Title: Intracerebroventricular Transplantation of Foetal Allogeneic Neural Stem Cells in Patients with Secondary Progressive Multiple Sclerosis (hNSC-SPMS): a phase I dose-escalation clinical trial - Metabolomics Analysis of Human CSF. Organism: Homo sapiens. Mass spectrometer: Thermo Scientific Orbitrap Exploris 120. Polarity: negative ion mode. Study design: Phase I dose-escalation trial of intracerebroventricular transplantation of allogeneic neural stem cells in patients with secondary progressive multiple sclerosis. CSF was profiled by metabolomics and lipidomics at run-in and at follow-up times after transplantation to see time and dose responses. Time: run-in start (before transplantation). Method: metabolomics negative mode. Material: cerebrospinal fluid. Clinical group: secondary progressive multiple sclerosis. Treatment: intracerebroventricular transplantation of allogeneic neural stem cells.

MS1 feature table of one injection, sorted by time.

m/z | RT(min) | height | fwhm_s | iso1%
197.8079 | 0.63 | 1.8e5 | 4 | -
137.0342 | 0.63 | 1.7e5 | 3 | -
462.9895 | 0.63 | 1.6e5 | 2 | -
344.0754 | 0.63 | 1.5e5 | 4 | -
195.8109 | 0.63 | 1.3e5 | 4 | -
835.5104 | 0.63 | 1.1e5 | 2 | -
624.6617 | 0.63 | 9.7e4 | 2 | -
275.1250 | 0.63 | 9.5e4 | 3 | -
606.3286 | 0.63 | 9.2e4 | 2 | -
177.0405 | 0.63 | 8.1e4 | 4 | -
349.0552 | 0.63 | 7.9e4 | 3 | -
171.0064 | 0.64 | 8.3e5 | 3 | -
274.1045 | 0.64 | 7.6e5 | 3 | 18
267.0722 | 0.64 | 5.0e5 | 3 | -
838.0063 | 0.64 | 3.0e5 | 2 | 41
693.3358 | 0.64 | 1.8e5 | 2 | -
225.0616 | 0.64 | 1.7e5 | 3 | -
836.6744 | 0.64 | 1.7e5 | 2 | -
515.9921 | 0.64 | 1.6e5 | 2 | -
245.1143 | 0.64 | 1.5e5 | 3 | -
396.1148 | 0.64 | 1.4e5 | 3 | -
264.9056 | 0.64 | 1.1e5 | 3 | -
837.5058 | 0.64 | 9.7e4 | 2 | -
409.9858 | 0.64 | 9.1e4 | 2 | -
78.9591 | 0.64 | 8.8e4 | 4 | -
905.2594 | 0.64 | 8.7e4 | 1 | -
204.0334 | 0.64 | 7.6e4 | 3 | -
118.0159 | 0.64 | 6.7e4 | 1 | -
279.5666 | 0.64 | 6.7e4 | 3 | -
148.0333 | 0.64 | 6.6e4 | 3 | -
142.9729 | 0.64 | 4.1e5 | 3 | -
695.3334 | 0.64 | 1.6e5 | 1 | -
99.0088 | 0.64 | 1.3e5 | 2 | -
500.3221 | 0.64 | 1.2e5 | 2 | -
766.0033 | 0.64 | 1.0e5 | 2 | -
393.2776 | 0.64 | 9.0e4 | 4 | -
658.6662 | 0.64 | 8.6e4 | 2 | -
803.3370 | 0.64 | 6.6e4 | 2 | -
337.0776 | 0.64 | 6.2e4 | 2 | -
168.8320 | 0.65 | 1.0e6 | 3 | -
